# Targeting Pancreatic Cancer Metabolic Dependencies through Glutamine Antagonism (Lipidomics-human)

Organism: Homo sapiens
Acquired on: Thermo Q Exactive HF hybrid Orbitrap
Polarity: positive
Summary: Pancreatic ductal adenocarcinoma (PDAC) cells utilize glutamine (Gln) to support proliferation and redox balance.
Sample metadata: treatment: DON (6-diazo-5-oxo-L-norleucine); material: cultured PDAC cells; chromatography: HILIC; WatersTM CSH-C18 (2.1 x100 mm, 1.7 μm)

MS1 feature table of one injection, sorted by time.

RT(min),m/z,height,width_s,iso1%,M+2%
8.08,135.102,2.5e4,26,-,-
8.08,195.088,2.5e4,35,-,-
8.08,109.043,2.2e4,10,-,-
8.11,154.072,2.0e5,19,-,-
8.11,121.468,1.3e5,10,-,-
8.11,261.144,1.2e5,23,16,-
8.11,157.072,1.0e5,15,-,-
8.11,200.036,9.3e4,18,-,-
8.11,134.031,8.3e4,14,-,-
8.11,151.055,8.2e4,14,-,-
8.11,172.116,7.2e4,74,-,-
8.11,85.029,7.0e4,14,-,-
8.11,205.044,6.9e4,11,-,-
8.11,77.776,6.8e4,9,-,-
8.11,178.054,6.3e4,10,-,-
8.11,105.037,5.6e4,14,-,-
8.11,85.011,5.6e4,12,-,-
8.11,337.056,5.5e4,11,-,-
8.11,111.059,5.3e4,16,-,-
8.11,91.055,5.1e4,23,-,-
8.11,229.032,5.1e4,19,-,-
8.11,89.042,4.7e4,16,-,-
8.11,77.720,3.5e4,16,-,-
8.11,166.053,3.4e4,17,-,-
8.11,119.069,3.2e4,15,-,-
8.11,145.084,3.2e4,14,-,-
8.11,359.037,3.0e4,11,-,-
8.11,150.495,2.4e4,10,-,-
8.13,188.117,1.6e5,6,13,-
8.13,188.023,1.2e5,11,11,-
8.13,205.150,9.0e4,9,-,-
8.13,236.073,6.1e4,20,-,-
8.13,121.511,5.2e4,9,-,-
8.13,392.094,3.5e4,12,-,-
8.13,227.998,2.8e4,19,-,-
8.13,343.070,2.8e4,15,-,-
8.13,228.036,2.7e4,11,-,-
8.13,235.045,2.6e4,13,-,-
8.13,74.024,2.5e4,14,-,-
8.13,414.076,2.2e4,9,-,-
8.15,133.060,1.8e5,14,-,-
8.15,108.060,5.2e4,12,-,-
8.15,307.095,5.0e4,14,-,-
8.15,143.073,5.0e4,17,-,-
8.15,104.073,4.2e4,16,-,-
8.15,117.057,4.1e4,16,-,-
8.15,157.079,4.1e4,9,-,-
8.15,206.095,3.8e4,20,-,-
8.15,295.128,3.8e4,14,-,-
8.15,145.014,3.1e4,36,-,-
8.15,108.011,2.8e4,8,-,-
8.15,74.061,2.7e4,31,-,-
8.15,89.025,2.6e4,11,-,-
8.15,203.275,2.5e4,50,-,-
8.15,121.524,2.4e4,27,-,-
8.15,77.788,2.3e4,26,-,-
8.17,243.053,1.8e5,16,17,-
8.17,133.004,1.7e5,15,-,-
8.17,129.102,1.4e5,18,-,-
8.17,170.060,1.1e5,15,-,-
8.17,121.513,9.6e4,11,-,-
8.17,253.006,6.0e4,15,-,-
8.17,270.057,5.2e4,15,-,-
8.17,104.035,4.5e4,8,-,-
8.17,142.065,4.5e4,16,-,-
8.17,158.076,4.2e4,15,-,-
8.17,255.004,3.8e4,16,-,-
8.17,246.130,3.6e4,22,-,-
8.17,115.054,3.5e4,18,-,-
8.17,160.076,2.6e4,27,-,-
8.17,89.023,2.3e4,12,-,-
8.20,121.469,1.0e5,11,-,-
8.20,121.514,9.7e4,6,-,-
8.20,77.743,8.4e4,6,-,-
8.20,77.766,8.4e4,6,-,-
8.20,130.065,7.8e4,23,-,-
8.20,138.078,6.6e4,15,-,-
8.20,77.732,4.7e4,11,-,-
8.20,284.070,4.2e4,20,-,-
8.20,121.447,3.9e4,15,-,-
8.20,160.108,3.2e4,12,-,-
8.20,121.536,3.0e4,20,-,-
8.20,445.164,2.9e4,15,-,-
8.20,216.030,2.5e4,22,-,-
8.20,485.795,2.2e4,6,-,-
8.20,486.148,2.2e4,13,-,-
8.20,149.082,2.2e4,13,-,-
8.22,421.149,2.6e4,17,-,-
8.24,150.091,1.0e5,5,-,-
8.24,178.086,8.5e4,16,-,-
8.26,77.766,5.3e4,8,-,-
8.26,160.060,3.2e4,15,-,-
8.26,164.067,2.7e4,47,-,-
8.26,269.024,2.2e4,18,-,-
8.28,265.145,2.3e4,20,-,-
8.30,241.093,1.6e5,16,7,-
8.30,138.055,9.0e4,16,-,-
8.30,158.027,2.3e4,19,-,-
8.32,164.092,1.4e5,12,-,-
8.32,121.469,5.4e4,7,-,-
